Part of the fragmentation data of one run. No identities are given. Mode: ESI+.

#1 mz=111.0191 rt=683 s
{111.022(22)|109.016(18)|106.015(30)|101.951(6)|100.010(13)|98.995(9)|98.864(7)|98.007(13)|97.008(100)|92.999(5)|89.001(10)|88.004(34)|83.995(12)|78.997(25)}

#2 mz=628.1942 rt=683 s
{626.444(12)|625.447(7)|625.414(7)|446.120(10)|445.117(34)|429.090(8)|397.380(13)|373.101(15)|372.099(29)|371.104(100)|371.035(6)|359.030(21)|357.066(10)|356.071(21)|355.069(62)|301.071(8)|299.062(36)|298.082(6)|297.082(11)|285.010(44)|281.055(14)|268.999(8)|266.999(12)|225.043(27)|224.061(7)|223.064(30)|216.140(9)|149.045(8)}

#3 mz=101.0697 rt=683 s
{101.070(100)|98.004(5)|89.001(32)|88.022(13)}

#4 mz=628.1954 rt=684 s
{626.520(6)|626.472(6)|625.408(5)|447.117(9)|446.120(14)|445.117(20)|373.095(12)|372.108(21)|371.100(100)|360.029(10)|359.032(14)|357.069(10)|356.067(28)|355.075(55)|301.060(10)|300.059(10)|299.062(26)|297.082(15)|286.006(12)|285.012(36)|281.052(18)|267.001(21)|226.047(7)|225.044(33)|224.063(8)|223.062(34)|207.033(10)|149.045(6)}

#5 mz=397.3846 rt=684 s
{397.385(100)|395.313(13)|378.094(5)|339.238(6)|307.248(7)|286.801(5)|278.009(7)|261.262(4)|255.220(6)|248.250(5)|243.214(8)|236.994(6)|229.200(4)|186.052(6)|178.967(7)|176.973(8)|161.130(6)|149.133(7)|147.121(6)|145.103(5)|135.115(9)|133.103(7)|125.131(5)|123.118(13)|121.095(4)|101.058(7)|99.116(7)|81.070(10)}

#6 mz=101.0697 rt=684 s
{101.069(100)|98.005(15)|94.944(8)}

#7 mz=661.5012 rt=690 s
{661.503(100)|659.548(2)|659.488(17)|659.432(2)|659.368(2)|658.552(2)|658.473(9)|649.788(2)|599.428(1)|460.009(2)|429.235(2)|427.262(2)|417.378(2)|391.255(2)|381.264(2)|336.108(1)|320.170(1)|299.261(2)|292.163(2)|260.209(2)|232.140(2)|229.149(2)|223.146(2)|194.130(2)|188.114(2)|135.117(3)|120.056(1)|95.084(2)}

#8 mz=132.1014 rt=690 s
{132.102(100)|121.967(3)|112.020(2)|111.022(10)|109.013(3)|101.007(3)|97.010(2)|87.098(2)|86.095(62)}

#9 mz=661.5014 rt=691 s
{661.503(100)|659.583(2)|659.539(2)|659.482(22)|659.380(3)|658.546(5)|658.471(8)|658.426(2)|657.862(2)|657.569(3)|642.500(3)|640.529(2)|536.517(3)|516.383(2)|502.327(2)|413.788(2)|381.288(2)|335.221(3)|326.293(3)|253.214(2)|251.200(2)|216.143(2)|211.124(3)|191.144(2)|184.078(3)|179.177(2)|133.086(2)|124.998(2)}

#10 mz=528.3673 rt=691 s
{528.370(47)|526.423(7)|525.402(5)|525.367(7)|525.289(9)|520.857(7)|514.336(6)|513.345(27)|512.339(100)|402.256(6)|401.248(27)|400.246(67)|400.173(9)|381.337(7)|364.334(9)|363.320(10)|318.297(7)|307.306(6)|266.119(6)|257.141(5)|242.117(13)|228.102(6)|219.115(6)|218.118(14)|214.084(6)|199.073(5)|190.087(5)|127.078(7)}

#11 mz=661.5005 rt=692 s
{661.505(100)|659.939(2)|659.559(5)|659.493(20)|659.440(5)|659.359(3)|658.495(7)|658.269(3)|654.913(3)|617.402(4)|614.978(3)|601.332(3)|584.289(3)|519.621(4)|378.259(3)|363.241(3)|362.208(3)|337.247(4)|302.123(3)|296.086(2)|287.134(3)|253.048(3)|189.111(4)|184.080(3)|156.099(3)|155.085(3)|149.119(3)|95.087(3)}

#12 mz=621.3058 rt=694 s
{621.308(100)|619.549(2)|619.493(29)|619.396(2)|618.484(4)|618.392(3)|585.410(2)|573.528(2)|563.267(2)|562.289(9)|561.281(14)|535.264(2)|533.253(5)|519.265(2)|517.264(2)|505.230(4)|461.239(7)|460.224(6)|459.179(2)|447.217(2)|434.239(2)|413.018(2)|405.205(2)|366.267(2)|321.240(2)|221.104(2)|184.076(3)|164.071(2)}

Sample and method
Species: Mus musculus
Mass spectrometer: maXis
Preparation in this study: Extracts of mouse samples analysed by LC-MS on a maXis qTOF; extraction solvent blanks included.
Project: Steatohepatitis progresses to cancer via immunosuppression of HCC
